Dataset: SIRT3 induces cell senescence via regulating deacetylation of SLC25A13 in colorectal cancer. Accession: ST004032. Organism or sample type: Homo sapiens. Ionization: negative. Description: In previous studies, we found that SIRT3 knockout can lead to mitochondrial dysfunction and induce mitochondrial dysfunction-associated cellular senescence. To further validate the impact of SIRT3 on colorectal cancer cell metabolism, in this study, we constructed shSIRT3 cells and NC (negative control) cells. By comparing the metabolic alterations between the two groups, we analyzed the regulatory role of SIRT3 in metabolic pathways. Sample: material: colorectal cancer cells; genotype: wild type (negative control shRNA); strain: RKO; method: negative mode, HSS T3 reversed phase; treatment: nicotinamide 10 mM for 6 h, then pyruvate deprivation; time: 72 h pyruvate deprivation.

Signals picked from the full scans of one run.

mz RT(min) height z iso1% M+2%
110.968 7.36 1.3e5 - - -
258.915 7.37 4.6e5 - - -
153.054 7.37 4.0e5 - - -
156.974 7.37 2.4e5 - - -
102.955 7.37 2.1e5 - - -
420.840 7.37 1.7e5 - - -
416.845 7.37 1.2e5 - - -
200.964 7.39 5.2e5 - - -
188.911 7.39 3.1e5 - - -
275.917 7.39 2.2e5 - - -
375.842 7.39 1.8e5 - - -
103.918 7.42 1.0e6 - - -
179.935 7.42 2.8e5 - - -
303.912 7.42 2.3e5 - - -
96.968 7.46 1.4e6 - - -
103.918 7.51 1.0e6 - - -
114.932 7.52 1.6e5 - - -
231.893 7.59 4.1e5 - - -
241.891 7.59 3.1e5 - - -
145.060 7.59 1.4e5 - - -
78.957 7.61 8.9e5 - - -
146.044 7.61 4.5e5 - - -
259.021 7.61 1.8e5 - - -
129.017 7.62 9.3e5 - - -
159.028 7.62 2.4e5 - - -
317.098 7.66 1.5e5 - - -
155.033 7.66 1.3e5 - - -
221.901 7.67 2.8e5 - - -
127.075 7.67 1.5e5 - - -
196.893 7.69 1.7e5 - - -
159.101 7.69 1.5e5 - - -
157.861 7.71 2.5e5 - - -
214.047 7.71 1.8e5 - - -
195.809 7.72 1.6e6 - - -
201.800 7.72 2.3e5 - - -
88.959 7.72 1.3e5 - - -
209.832 7.74 4.5e5 - - -
88.989 7.74 2.3e5 - - -
199.898 7.74 2.2e5 - - -
308.097 7.74 2.0e5 - - -
302.135 7.74 1.4e5 - - -
103.918 7.78 1.1e6 - - -
232.857 7.78 3.2e5 - - -
145.085 7.78 2.0e5 - - -
124.889 7.78 1.6e5 - - -
242.886 7.79 3.3e5 - - -
311.851 7.79 2.1e5 - - -
189.869 7.81 1.8e5 - - -
159.858 7.81 1.6e5 - - -
219.861 7.81 1.5e5 - - -
215.867 7.86 1.3e6 - - -
217.864 7.86 8.1e5 - - -
207.835 7.88 1.4e6 - - -
324.897 7.88 1.8e5 - - -
232.901 7.88 1.6e5 - - -
205.838 7.89 1.5e6 - - -
129.017 7.89 9.3e5 - - -
145.049 7.89 6.1e5 - - -
116.981 7.89 2.2e5 - - -
162.837 7.89 2.1e5 - - -
178.982 7.91 1.4e5 - - -
225.896 7.93 1.2e6 - - -
352.852 7.93 6.7e5 - - -
233.929 7.93 6.1e5 - - -
227.893 7.93 4.1e5 - - -
145.929 7.93 1.7e5 - - -
631.936 7.94 1.7e6 1 32 -
96.968 7.94 1.6e6 - - -
88.989 7.94 2.4e5 - - -
315.968 7.94 2.3e5 - - -
338.467 7.94 2.1e5 - - -
237.929 7.94 1.7e5 - - -
88.984 7.94 1.6e5 - - -
208.930 7.94 1.3e5 - - -
606.072 7.96 1.6e6 1 20 -
89.025 7.96 1.2e5 - - -
289.067 7.98 2.3e5 - - -
318.060 7.99 1.7e6 - - -
610.111 7.99 1.6e6 - - -
743.184 7.99 1.5e6 - - -
411.994 7.99 1.3e6 - - -
283.080 7.99 1.3e6 - - -
483.219 7.99 1.2e6 - - -
376.065 7.99 1.2e6 - - -
96.835 7.99 1.2e6 - - -
312.094 7.99 1.1e6 - - -
630.127 7.99 1.1e6 - - -
191.018 7.99 9.6e5 - - -
328.044 7.99 9.1e5 - - -
247.048 7.99 8.9e5 - - -
530.154 7.99 8.8e5 - - -
298.069 7.99 8.2e5 - - -
773.194 7.99 8.0e5 - - -
133.012 7.99 7.8e5 - - -
265.056 7.99 7.0e5 - - -
436.101 7.99 6.7e5 - - -
557.134 7.99 6.6e5 - - -
740.185 7.99 6.2e5 - - -
380.060 7.99 6.2e5 - - -
271.067 7.99 5.9e5 - - -
